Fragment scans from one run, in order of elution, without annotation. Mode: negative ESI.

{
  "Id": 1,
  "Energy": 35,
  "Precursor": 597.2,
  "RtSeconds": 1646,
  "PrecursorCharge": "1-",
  "ms2": {"357.1": 59, "358.1": 11, "387.0": 45, "388.1": 12, "417.1": 17, "459.1": 14, "477.0": 100, "478.1": 19, "507.0": 11, "579.1": 19}
}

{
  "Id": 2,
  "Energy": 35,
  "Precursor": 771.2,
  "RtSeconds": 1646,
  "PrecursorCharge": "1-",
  "ms2": {"300.4": 8, "301.0": 100, "302.0": 14, "355.1": 3, "591.2": 5, "609.0": 5, "610.0": 3, "725.2": 4, "727.2": 5, "753.3": 3}
}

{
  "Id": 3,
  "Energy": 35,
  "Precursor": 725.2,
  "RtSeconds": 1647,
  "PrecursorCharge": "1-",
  "ms2": {"255.0": 18, "257.0": 10, "284.0": 41, "285.0": 45, "309.0": 12, "327.1": 21, "575.1": 82, "576.1": 20, "593.0": 100, "594.1": 23}
}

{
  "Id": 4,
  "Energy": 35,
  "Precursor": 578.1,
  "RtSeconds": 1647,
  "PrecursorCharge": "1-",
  "ms2": {"254.0": 5, "271.1": 4, "272.0": 5, "288.1": 3, "306.0": 100, "307.1": 10, "341.0": 3, "532.9": 3}
}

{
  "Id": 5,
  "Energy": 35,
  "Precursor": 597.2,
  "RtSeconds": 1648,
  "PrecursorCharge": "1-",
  "ms2": {"357.1": 57, "358.1": 10, "387.1": 48, "417.1": 17, "459.0": 13, "477.0": 100, "478.1": 20, "489.1": 11, "507.0": 11, "579.0": 18}
}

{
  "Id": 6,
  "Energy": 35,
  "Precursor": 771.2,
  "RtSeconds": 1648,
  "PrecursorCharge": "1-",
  "ms2": {"300.2": 9, "301.0": 100, "302.1": 12, "591.1": 5, "609.1": 4, "724.6": 3, "753.2": 2}
}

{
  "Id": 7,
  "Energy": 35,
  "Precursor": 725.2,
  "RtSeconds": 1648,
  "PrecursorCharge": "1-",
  "ms2": {"255.0": 30, "257.1": 11, "284.0": 42, "285.0": 45, "327.0": 25, "458.9": 9, "575.0": 100, "576.1": 28, "593.1": 87, "594.1": 33}
}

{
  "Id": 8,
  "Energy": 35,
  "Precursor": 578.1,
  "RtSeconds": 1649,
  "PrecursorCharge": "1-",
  "ms2": {"254.1": 4, "271.1": 3, "272.1": 3, "288.1": 3, "305.9": 100, "307.1": 9, "340.8": 5, "433.1": 2}
}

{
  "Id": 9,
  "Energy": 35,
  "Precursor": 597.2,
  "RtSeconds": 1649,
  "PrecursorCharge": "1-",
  "ms2": {"357.1": 54, "358.1": 11, "387.0": 43, "388.1": 11, "417.0": 16, "459.1": 14, "477.0": 100, "478.0": 19, "489.0": 10, "579.1": 16}
}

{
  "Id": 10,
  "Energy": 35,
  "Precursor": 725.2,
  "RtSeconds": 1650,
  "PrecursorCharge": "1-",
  "ms2": {"255.0": 24, "257.0": 11, "284.0": 43, "285.0": 44, "309.0": 12, "327.0": 19, "575.0": 100, "576.1": 26, "593.1": 88, "594.1": 31}
}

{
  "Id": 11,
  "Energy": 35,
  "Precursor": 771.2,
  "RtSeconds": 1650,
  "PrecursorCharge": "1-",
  "ms2": {"273.3": 2, "300.3": 7, "301.0": 100, "302.1": 13, "591.0": 3, "592.4": 2, "609.2": 2, "725.1": 4, "727.2": 3}
}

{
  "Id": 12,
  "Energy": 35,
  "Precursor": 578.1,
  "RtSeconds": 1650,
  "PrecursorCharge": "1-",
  "ms2": {"179.0": 3, "254.1": 4, "271.0": 2, "272.0": 5, "288.0": 2, "306.0": 100, "307.1": 9, "341.0": 9, "433.2": 3}
}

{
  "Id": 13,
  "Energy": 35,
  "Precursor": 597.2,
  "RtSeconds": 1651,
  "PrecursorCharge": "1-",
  "ms2": {"357.0": 57, "358.1": 13, "387.1": 47, "417.0": 14, "459.1": 14, "477.0": 100, "478.0": 21, "489.1": 11, "507.0": 9, "579.0": 19}
}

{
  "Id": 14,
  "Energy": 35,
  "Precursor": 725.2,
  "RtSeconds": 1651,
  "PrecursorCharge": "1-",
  "ms2": {"255.0": 33, "257.1": 12, "284.0": 42, "285.0": 49, "309.0": 9, "327.0": 22, "575.0": 98, "576.1": 29, "593.1": 100, "594.1": 31}
}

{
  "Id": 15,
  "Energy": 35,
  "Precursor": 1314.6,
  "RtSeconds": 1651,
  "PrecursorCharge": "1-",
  "ms2": {"1268.3": 100}
}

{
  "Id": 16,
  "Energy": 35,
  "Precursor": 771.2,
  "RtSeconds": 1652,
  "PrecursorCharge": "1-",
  "ms2": {"300.9": 100, "302.0": 12, "535.0": 3, "591.1": 4, "609.1": 5, "723.9": 3, "724.8": 5, "725.8": 3, "727.2": 3, "753.0": 3}
}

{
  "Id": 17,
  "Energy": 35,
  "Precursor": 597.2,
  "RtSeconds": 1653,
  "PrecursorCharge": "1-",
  "ms2": {"357.1": 55, "358.2": 10, "387.1": 43, "388.0": 10, "417.2": 17, "459.1": 15, "477.0": 100, "478.1": 19, "489.0": 12, "579.1": 15}
}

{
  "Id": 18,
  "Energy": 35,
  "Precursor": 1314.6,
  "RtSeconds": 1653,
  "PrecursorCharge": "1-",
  "ms2": {"1268.3": 100}
}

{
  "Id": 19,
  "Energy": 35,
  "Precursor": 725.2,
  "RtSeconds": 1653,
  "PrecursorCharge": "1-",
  "ms2": {"255.0": 26, "256.9": 13, "284.0": 40, "285.0": 49, "309.2": 8, "327.1": 20, "575.1": 87, "576.1": 29, "593.1": 100, "594.1": 32}
}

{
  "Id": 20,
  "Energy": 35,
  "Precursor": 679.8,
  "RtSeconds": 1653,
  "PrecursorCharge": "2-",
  "ms2": {"486.0": 8, "515.2": 3, "516.0": 6, "597.1": 4, "610.1": 3, "656.6": 100, "658.0": 5, "1268.3": 38, "1269.4": 14, "1314.0": 8}
}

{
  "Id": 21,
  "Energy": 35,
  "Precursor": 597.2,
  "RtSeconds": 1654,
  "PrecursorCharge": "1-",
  "ms2": {"357.1": 56, "358.2": 11, "387.1": 43, "388.1": 12, "417.0": 18, "459.1": 17, "477.0": 100, "478.0": 19, "489.0": 10, "579.0": 16}
}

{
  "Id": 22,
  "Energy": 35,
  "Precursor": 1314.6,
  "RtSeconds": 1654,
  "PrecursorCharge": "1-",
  "ms2": {"1268.3": 100}
}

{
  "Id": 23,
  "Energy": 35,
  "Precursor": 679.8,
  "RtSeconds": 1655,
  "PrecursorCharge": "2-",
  "ms2": {"486.0": 7, "516.1": 4, "597.0": 4, "610.2": 4, "656.6": 100, "657.9": 5, "1136.3": 4, "1268.3": 39, "1269.4": 11, "1313.9": 14}
}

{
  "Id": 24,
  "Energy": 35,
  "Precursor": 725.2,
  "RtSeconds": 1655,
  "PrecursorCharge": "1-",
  "ms2": {"255.0": 24, "284.0": 46, "285.0": 48, "309.1": 11, "327.0": 20, "575.0": 94, "576.1": 25, "593.1": 100, "594.1": 31, "677.9": 9}
}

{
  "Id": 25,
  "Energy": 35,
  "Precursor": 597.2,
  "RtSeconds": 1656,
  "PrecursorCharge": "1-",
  "ms2": {"357.1": 68, "358.2": 13, "387.1": 50, "388.1": 10, "417.1": 18, "459.0": 16, "477.0": 100, "478.0": 20, "489.0": 11, "579.1": 18}
}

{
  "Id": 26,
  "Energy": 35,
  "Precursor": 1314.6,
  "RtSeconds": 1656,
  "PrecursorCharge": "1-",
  "ms2": {"1268.3": 100}
}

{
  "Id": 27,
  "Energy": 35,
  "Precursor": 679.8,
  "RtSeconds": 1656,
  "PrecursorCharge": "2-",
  "ms2": {"486.1": 3, "516.0": 3, "597.1": 4, "610.1": 6, "656.6": 100, "658.4": 5, "1268.3": 35, "1269.3": 17, "1313.9": 8, "1314.8": 4}
}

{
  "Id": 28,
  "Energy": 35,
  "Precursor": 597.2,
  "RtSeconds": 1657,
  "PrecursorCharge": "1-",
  "ms2": {"357.0": 59, "358.0": 11, "387.1": 43, "417.1": 16, "459.0": 13, "477.0": 100, "478.0": 17, "489.0": 11, "507.0": 11, "579.0": 17}
}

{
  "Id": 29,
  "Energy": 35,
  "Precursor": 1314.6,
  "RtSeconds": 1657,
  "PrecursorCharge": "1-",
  "ms2": {"1268.3": 100}
}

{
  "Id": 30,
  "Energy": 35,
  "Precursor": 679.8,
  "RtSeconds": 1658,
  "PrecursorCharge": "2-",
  "ms2": {"486.1": 6, "516.0": 5, "597.2": 4, "610.1": 8, "656.6": 100, "658.6": 5, "659.6": 3, "1268.3": 42, "1269.3": 14, "1314.0": 12}
}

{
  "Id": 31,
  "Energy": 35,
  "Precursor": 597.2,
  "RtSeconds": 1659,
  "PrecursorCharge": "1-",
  "ms2": {"357.1": 63, "358.1": 13, "387.1": 47, "388.0": 10, "417.1": 17, "459.1": 14, "477.0": 100, "478.0": 22, "489.1": 10, "579.0": 17}
}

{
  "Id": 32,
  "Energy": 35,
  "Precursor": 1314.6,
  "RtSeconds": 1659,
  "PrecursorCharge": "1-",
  "ms2": {"1268.2": 100}
}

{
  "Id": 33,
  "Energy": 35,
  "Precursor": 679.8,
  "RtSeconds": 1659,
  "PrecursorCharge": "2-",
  "ms2": {"486.1": 6, "516.1": 5, "597.1": 7, "598.1": 4, "610.0": 17, "611.2": 4, "656.6": 100, "1268.2": 41, "1269.3": 10, "1314.0": 9}
}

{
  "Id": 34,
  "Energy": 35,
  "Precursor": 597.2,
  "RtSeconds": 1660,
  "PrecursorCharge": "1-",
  "ms2": {"357.1": 58, "358.2": 10, "387.1": 42, "417.1": 16, "459.0": 14, "477.0": 100, "478.1": 18, "489.1": 10, "507.0": 10, "579.1": 15}
}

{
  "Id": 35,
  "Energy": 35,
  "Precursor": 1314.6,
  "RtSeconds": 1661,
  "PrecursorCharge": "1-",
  "ms2": {"1268.4": 100}
}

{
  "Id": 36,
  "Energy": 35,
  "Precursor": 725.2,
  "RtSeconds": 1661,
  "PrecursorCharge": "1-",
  "ms2": {"255.0": 29, "284.0": 31, "285.0": 50, "327.0": 25, "575.1": 86, "576.1": 23, "593.1": 100, "594.1": 27, "676.8": 19, "677.8": 31}
}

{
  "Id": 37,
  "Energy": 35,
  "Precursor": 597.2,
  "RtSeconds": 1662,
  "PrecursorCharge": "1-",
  "ms2": {"357.1": 59, "358.0": 11, "387.0": 43, "388.1": 10, "417.0": 18, "459.0": 13, "477.0": 100, "478.1": 18, "489.2": 11, "579.0": 16}
}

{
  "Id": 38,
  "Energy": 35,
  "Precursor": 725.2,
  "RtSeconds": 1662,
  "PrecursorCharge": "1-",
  "ms2": {"255.0": 25, "284.0": 48, "285.0": 50, "327.1": 22, "575.0": 87, "576.1": 31, "593.1": 100, "594.1": 28, "676.8": 12, "677.8": 34}
}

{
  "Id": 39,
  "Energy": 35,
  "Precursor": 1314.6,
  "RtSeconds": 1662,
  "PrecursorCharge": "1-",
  "ms2": {"1268.3": 100}
}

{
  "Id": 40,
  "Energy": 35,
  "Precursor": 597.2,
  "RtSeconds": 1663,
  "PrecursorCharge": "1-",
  "ms2": {"357.1": 62, "358.1": 11, "387.1": 48, "388.1": 11, "417.1": 19, "459.0": 15, "477.0": 100, "478.1": 23, "489.1": 13, "579.1": 18}
}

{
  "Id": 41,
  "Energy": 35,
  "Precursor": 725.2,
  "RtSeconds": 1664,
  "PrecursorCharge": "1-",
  "ms2": {"255.0": 23, "284.0": 48, "285.0": 53, "327.1": 22, "575.0": 96, "576.0": 29, "593.1": 100, "594.0": 35, "676.9": 28, "677.8": 44}
}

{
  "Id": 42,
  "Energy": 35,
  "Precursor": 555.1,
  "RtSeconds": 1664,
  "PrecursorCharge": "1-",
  "ms2": {"433.1": 100, "434.0": 13}
}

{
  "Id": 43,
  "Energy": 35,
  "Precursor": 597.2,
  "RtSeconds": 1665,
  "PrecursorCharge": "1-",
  "ms2": {"357.0": 62, "358.2": 13, "387.1": 48, "417.1": 17, "459.0": 15, "477.0": 100, "478.1": 19, "489.0": 11, "507.1": 10, "579.0": 19}
}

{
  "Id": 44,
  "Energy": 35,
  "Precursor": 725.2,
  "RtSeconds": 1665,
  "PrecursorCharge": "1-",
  "ms2": {"255.0": 29, "284.0": 43, "285.0": 42, "326.9": 24, "575.0": 100, "576.1": 26, "593.1": 97, "594.1": 33, "676.7": 31, "677.8": 54}
}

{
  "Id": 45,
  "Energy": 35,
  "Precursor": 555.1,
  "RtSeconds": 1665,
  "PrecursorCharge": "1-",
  "ms2": {"271.1": 2, "433.1": 100, "434.1": 13}
}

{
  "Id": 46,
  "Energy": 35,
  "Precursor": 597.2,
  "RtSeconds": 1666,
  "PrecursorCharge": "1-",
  "ms2": {"357.0": 54, "358.1": 11, "387.1": 48, "417.1": 16, "459.0": 13, "477.0": 100, "478.1": 19, "489.0": 10, "507.1": 9, "579.0": 17}
}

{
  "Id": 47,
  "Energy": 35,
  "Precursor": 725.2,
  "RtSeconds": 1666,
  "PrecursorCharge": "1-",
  "ms2": {"255.0": 20, "284.0": 44, "285.0": 49, "327.1": 20, "575.1": 81, "576.1": 30, "593.0": 100, "594.1": 29, "676.8": 31, "677.8": 59}
}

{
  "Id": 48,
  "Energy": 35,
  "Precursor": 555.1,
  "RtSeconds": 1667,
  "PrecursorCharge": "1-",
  "ms2": {"433.0": 100, "434.0": 14}
}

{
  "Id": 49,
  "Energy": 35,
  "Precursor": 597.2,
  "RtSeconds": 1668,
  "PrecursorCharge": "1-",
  "ms2": {"357.0": 56, "358.0": 11, "387.1": 46, "388.2": 10, "417.1": 18, "459.0": 15, "477.0": 100, "478.1": 19, "489.0": 10, "579.0": 15}
}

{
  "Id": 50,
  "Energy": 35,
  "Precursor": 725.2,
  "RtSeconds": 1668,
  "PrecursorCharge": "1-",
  "ms2": {"255.0": 33, "284.0": 43, "285.0": 50, "327.1": 28, "575.1": 100, "576.2": 27, "593.0": 95, "594.1": 27, "676.8": 20, "677.8": 74}
}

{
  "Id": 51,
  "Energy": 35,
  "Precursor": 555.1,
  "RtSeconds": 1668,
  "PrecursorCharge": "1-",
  "ms2": {"271.1": 2, "433.1": 100, "434.0": 13}
}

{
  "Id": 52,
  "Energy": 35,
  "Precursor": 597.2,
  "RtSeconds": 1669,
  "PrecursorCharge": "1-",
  "ms2": {"357.0": 55, "358.0": 12, "387.1": 49, "417.1": 15, "459.1": 15, "477.0": 100, "478.0": 19, "489.1": 11, "507.0": 9, "579.1": 20}
}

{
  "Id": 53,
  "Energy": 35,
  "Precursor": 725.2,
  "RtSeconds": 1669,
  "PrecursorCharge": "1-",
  "ms2": {"255.0": 28, "284.0": 49, "285.0": 49, "575.0": 97, "576.1": 32, "593.1": 100, "594.2": 32, "676.7": 33, "677.8": 86, "678.7": 31}
}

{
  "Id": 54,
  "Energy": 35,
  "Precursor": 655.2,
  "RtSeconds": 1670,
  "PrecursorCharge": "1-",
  "ms2": {"449.0": 17, "450.0": 9, "491.0": 20, "534.9": 22, "564.9": 13, "573.4": 9, "597.1": 33, "633.0": 100, "634.1": 29, "635.0": 11}
}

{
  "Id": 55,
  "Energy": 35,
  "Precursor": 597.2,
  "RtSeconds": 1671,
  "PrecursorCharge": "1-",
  "ms2": {"357.1": 60, "358.1": 13, "387.1": 46, "388.1": 10, "417.1": 16, "459.1": 11, "477.0": 100, "478.0": 21, "507.1": 9, "579.1": 16}
}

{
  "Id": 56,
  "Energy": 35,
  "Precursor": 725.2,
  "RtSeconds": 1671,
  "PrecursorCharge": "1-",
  "ms2": {"255.1": 25, "284.0": 42, "285.0": 48, "327.1": 21, "575.1": 85, "576.1": 25, "593.1": 100, "594.2": 31, "677.0": 47, "677.8": 76}
}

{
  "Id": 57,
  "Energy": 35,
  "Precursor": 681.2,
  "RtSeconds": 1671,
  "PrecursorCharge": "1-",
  "ms2": {"433.1": 100, "475.0": 11, "611.0": 6, "636.7": 6}
}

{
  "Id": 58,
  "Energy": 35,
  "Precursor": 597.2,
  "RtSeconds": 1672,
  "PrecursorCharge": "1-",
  "ms2": {"357.0": 63, "358.1": 11, "387.1": 46, "417.1": 15, "433.0": 10, "459.0": 13, "477.0": 100, "478.0": 23, "489.1": 11, "579.0": 16}
}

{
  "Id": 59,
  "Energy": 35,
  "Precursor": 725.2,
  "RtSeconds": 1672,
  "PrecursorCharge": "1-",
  "ms2": {"284.0": 42, "285.0": 49, "327.0": 29, "575.1": 80, "576.1": 33, "593.0": 100, "594.1": 24, "609.1": 29, "676.7": 38, "677.7": 93}
}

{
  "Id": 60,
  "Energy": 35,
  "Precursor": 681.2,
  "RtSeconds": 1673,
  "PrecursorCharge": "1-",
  "ms2": {"433.1": 100, "475.1": 11, "611.2": 4, "636.9": 4}
}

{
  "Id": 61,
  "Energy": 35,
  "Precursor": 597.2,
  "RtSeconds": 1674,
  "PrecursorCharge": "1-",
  "ms2": {"357.1": 48, "358.2": 10, "387.1": 41, "388.1": 9, "417.0": 15, "459.1": 11, "477.0": 100, "478.0": 18, "489.0": 11, "579.1": 15}
}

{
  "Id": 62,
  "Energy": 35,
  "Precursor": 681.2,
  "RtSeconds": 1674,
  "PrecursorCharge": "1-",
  "ms2": {"433.1": 100, "475.0": 10, "611.1": 2, "636.6": 5}
}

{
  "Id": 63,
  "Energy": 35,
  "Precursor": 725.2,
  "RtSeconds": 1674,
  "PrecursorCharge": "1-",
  "ms2": {"284.0": 45, "285.0": 45, "575.1": 81, "576.1": 32, "593.1": 86, "594.1": 28, "609.1": 25, "676.9": 27, "677.8": 100, "678.8": 22}
}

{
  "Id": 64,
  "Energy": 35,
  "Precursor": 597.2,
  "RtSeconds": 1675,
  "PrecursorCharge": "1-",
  "ms2": {"357.1": 57, "358.2": 11, "387.1": 43, "388.2": 9, "417.0": 17, "459.0": 11, "477.0": 100, "478.1": 20, "489.2": 9, "579.1": 17}
}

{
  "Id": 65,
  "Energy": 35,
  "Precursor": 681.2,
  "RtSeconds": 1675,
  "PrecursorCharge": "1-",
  "ms2": {"433.0": 100, "475.0": 9, "611.1": 3, "636.7": 5}
}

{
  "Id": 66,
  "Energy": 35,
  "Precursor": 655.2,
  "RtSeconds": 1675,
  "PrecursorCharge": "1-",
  "ms2": {"449.1": 6, "491.0": 14, "534.7": 16, "565.0": 7, "573.1": 6, "597.1": 20, "609.0": 8, "633.0": 100, "634.0": 38, "635.0": 12}
}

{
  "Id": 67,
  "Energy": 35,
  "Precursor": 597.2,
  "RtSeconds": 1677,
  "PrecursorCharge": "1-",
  "ms2": {"357.1": 54, "358.0": 9, "387.1": 44, "417.1": 16, "433.0": 9, "459.0": 13, "477.0": 100, "478.0": 22, "489.1": 10, "579.1": 15}
}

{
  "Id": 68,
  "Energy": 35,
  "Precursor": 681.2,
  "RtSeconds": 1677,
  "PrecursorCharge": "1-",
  "ms2": {"433.0": 100, "475.1": 11, "611.0": 4, "636.7": 5}
}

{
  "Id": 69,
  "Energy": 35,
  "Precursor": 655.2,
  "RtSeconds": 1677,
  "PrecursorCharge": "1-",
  "ms2": {"449.2": 8, "450.1": 6, "491.0": 17, "492.0": 6, "534.8": 17, "597.1": 16, "609.0": 5, "633.1": 100, "634.1": 30, "635.0": 10}
}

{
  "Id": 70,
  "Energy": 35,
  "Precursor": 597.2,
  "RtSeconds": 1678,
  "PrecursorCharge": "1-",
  "ms2": {"357.1": 54, "358.2": 10, "387.1": 45, "388.1": 10, "417.1": 16, "433.0": 10, "459.1": 12, "476.9": 100, "478.1": 22, "579.1": 17}
}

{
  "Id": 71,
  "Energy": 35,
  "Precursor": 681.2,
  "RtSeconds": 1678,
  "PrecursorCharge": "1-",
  "ms2": {"433.0": 100, "475.1": 11, "611.1": 5, "636.7": 4}
}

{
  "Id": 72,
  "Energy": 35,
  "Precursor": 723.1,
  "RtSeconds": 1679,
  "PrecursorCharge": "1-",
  "ms2": {"255.0": 2, "284.0": 3, "285.0": 4, "327.1": 2, "575.1": 10, "593.2": 10, "609.0": 21, "610.0": 3, "676.7": 100}
}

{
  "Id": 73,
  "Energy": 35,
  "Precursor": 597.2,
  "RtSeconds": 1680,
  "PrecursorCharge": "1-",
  "ms2": {"357.0": 55, "358.1": 11, "387.1": 41, "417.1": 18, "435.1": 12, "459.0": 14, "476.9": 100, "478.1": 22, "489.0": 11, "579.0": 16}
}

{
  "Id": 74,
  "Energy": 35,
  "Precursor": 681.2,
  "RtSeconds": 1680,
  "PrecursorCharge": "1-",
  "ms2": {"433.1": 100, "475.1": 11, "611.0": 5, "636.7": 5}
}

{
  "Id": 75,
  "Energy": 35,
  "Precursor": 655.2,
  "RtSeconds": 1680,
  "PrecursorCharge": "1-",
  "ms2": {"449.2": 7, "450.1": 5, "491.0": 14, "534.8": 10, "597.1": 15, "607.9": 4, "610.8": 6, "633.0": 100, "634.1": 37, "635.1": 12}
}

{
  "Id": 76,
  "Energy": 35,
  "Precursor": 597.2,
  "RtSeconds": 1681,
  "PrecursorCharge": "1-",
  "ms2": {"357.0": 54, "387.1": 40, "417.1": 15, "433.1": 12, "435.1": 14, "459.1": 13, "477.0": 100, "478.1": 21, "507.2": 9, "579.0": 16}
}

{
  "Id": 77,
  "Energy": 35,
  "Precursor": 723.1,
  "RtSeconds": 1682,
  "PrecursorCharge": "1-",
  "ms2": {"284.1": 2, "575.1": 5, "593.2": 7, "609.0": 25, "610.0": 2, "676.7": 100}
}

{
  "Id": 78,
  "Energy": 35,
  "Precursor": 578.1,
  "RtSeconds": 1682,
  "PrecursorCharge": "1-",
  "ms2": {"254.1": 5, "271.0": 3, "272.0": 6, "288.1": 4, "306.0": 100, "307.0": 10}
}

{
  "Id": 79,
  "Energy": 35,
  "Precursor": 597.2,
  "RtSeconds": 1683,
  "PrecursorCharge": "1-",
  "ms2": {"357.0": 61, "387.1": 52, "417.1": 19, "433.0": 18, "435.0": 25, "459.1": 16, "477.0": 100, "478.1": 21, "489.0": 12, "579.1": 15}
}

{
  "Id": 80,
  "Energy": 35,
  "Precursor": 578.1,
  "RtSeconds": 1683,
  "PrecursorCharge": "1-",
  "ms2": {"254.0": 4, "271.0": 3, "272.1": 5, "288.0": 3, "306.0": 100, "307.1": 10}
}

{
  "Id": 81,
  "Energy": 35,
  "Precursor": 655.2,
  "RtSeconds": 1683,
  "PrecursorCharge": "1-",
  "ms2": {"449.1": 4, "491.0": 9, "533.0": 8, "535.0": 7, "573.2": 8, "597.1": 8, "609.2": 5, "633.0": 100, "634.0": 26, "635.1": 8}
}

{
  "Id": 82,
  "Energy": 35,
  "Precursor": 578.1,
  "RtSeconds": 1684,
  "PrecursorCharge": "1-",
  "ms2": {"254.0": 5, "271.0": 2, "272.0": 4, "288.0": 2, "306.0": 100, "307.0": 9}
}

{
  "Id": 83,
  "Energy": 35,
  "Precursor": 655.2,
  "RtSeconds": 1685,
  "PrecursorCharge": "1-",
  "ms2": {"449.1": 11, "491.1": 12, "493.1": 5, "534.2": 5, "596.0": 5, "609.1": 6, "633.1": 100, "634.0": 41, "635.1": 14, "636.2": 6}
}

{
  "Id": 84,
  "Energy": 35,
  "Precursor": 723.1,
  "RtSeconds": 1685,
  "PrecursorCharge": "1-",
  "ms2": {"575.2": 4, "593.1": 5, "609.0": 24, "610.1": 2, "676.7": 100}
}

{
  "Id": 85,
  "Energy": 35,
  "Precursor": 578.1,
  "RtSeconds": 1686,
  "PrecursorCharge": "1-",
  "ms2": {"254.0": 5, "271.1": 3, "272.1": 5, "288.1": 3, "306.0": 100, "307.0": 9}
}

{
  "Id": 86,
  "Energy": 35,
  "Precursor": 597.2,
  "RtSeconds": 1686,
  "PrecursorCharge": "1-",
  "ms2": {"357.0": 55, "358.0": 11, "387.1": 42, "417.1": 12, "433.0": 20, "435.0": 34, "459.1": 12, "477.0": 100, "478.1": 19, "579.1": 18}
}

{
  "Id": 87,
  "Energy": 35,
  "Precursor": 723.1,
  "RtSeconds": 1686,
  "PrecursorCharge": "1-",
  "ms2": {"255.0": 3, "283.9": 4, "285.0": 4, "327.1": 2, "575.1": 12, "593.1": 11, "609.1": 20, "610.2": 3, "676.8": 100}
}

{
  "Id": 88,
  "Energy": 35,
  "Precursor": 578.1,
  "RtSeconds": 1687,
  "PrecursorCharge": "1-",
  "ms2": {"253.9": 4, "271.1": 4, "272.0": 5, "288.1": 3, "306.0": 100, "307.1": 9}
}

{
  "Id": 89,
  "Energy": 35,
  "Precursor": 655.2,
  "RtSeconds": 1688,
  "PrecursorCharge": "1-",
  "ms2": {"449.1": 11, "450.0": 7, "491.0": 10, "534.9": 7, "597.1": 13, "609.0": 6, "633.0": 100, "634.0": 47, "635.2": 19, "637.2": 6}
}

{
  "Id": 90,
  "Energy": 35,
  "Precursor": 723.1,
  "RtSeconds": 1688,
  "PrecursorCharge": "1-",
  "ms2": {"255.0": 5, "284.0": 8, "285.0": 9, "309.0": 2, "327.0": 4, "459.2": 2, "575.1": 22, "593.1": 26, "609.1": 19, "676.7": 100}
}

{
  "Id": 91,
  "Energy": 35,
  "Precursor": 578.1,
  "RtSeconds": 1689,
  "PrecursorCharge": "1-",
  "ms2": {"254.0": 5, "271.0": 3, "272.0": 5, "288.1": 3, "306.0": 100, "307.0": 11}
}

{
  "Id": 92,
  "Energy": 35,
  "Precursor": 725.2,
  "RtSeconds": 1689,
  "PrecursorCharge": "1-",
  "ms2": {"255.0": 29, "257.0": 12, "284.0": 42, "285.0": 53, "327.1": 27, "575.1": 100, "576.1": 28, "593.1": 96, "594.1": 37, "677.8": 48}
}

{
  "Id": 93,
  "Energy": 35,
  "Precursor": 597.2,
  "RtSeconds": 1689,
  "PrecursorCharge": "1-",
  "ms2": {"271.0": 13, "357.0": 58, "387.0": 49, "388.1": 11, "417.1": 18, "459.1": 14, "477.0": 100, "478.1": 20, "489.0": 12, "579.0": 17}
}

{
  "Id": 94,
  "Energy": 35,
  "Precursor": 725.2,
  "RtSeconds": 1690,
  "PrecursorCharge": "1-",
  "ms2": {"255.0": 21, "257.1": 16, "284.0": 49, "285.0": 54, "327.1": 23, "575.0": 91, "576.0": 27, "593.1": 100, "594.1": 27, "677.8": 16}
}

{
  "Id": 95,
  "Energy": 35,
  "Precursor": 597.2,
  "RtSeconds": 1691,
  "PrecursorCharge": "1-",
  "ms2": {"357.1": 60, "358.1": 12, "387.1": 45, "417.0": 15, "459.1": 15, "477.0": 100, "478.0": 17, "489.1": 10, "507.0": 9, "579.1": 17}
}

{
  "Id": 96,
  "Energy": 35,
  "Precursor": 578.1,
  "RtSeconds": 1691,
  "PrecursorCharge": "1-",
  "ms2": {"254.0": 5, "271.0": 3, "272.1": 5, "288.0": 3, "306.0": 100, "307.1": 10}
}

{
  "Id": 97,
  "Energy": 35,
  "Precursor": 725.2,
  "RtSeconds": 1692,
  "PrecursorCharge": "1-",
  "ms2": {"255.0": 26, "257.0": 14, "284.0": 40, "285.0": 51, "327.0": 27, "575.1": 84, "576.1": 33, "593.1": 100, "594.0": 34, "677.7": 16}
}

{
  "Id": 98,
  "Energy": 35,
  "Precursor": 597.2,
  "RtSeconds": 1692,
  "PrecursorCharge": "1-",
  "ms2": {"357.0": 61, "358.2": 10, "387.0": 48, "388.2": 9, "417.1": 19, "459.0": 15, "477.0": 100, "478.1": 19, "489.0": 11, "579.1": 14}
}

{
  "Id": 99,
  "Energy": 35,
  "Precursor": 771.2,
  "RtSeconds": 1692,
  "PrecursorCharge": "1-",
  "ms2": {"301.0": 43, "463.1": 62, "609.1": 55, "722.8": 38, "725.0": 100, "726.2": 28, "727.1": 40, "747.6": 27, "749.2": 36, "753.1": 24}
}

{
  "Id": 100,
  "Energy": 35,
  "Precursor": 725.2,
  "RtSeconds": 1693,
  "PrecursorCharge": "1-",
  "ms2": {"254.9": 27, "257.0": 12, "284.0": 42, "285.1": 43, "327.0": 25, "575.1": 91, "576.1": 24, "593.0": 100, "594.0": 30, "677.8": 12}
}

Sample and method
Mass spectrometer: Thermo Scientific LTQ FT
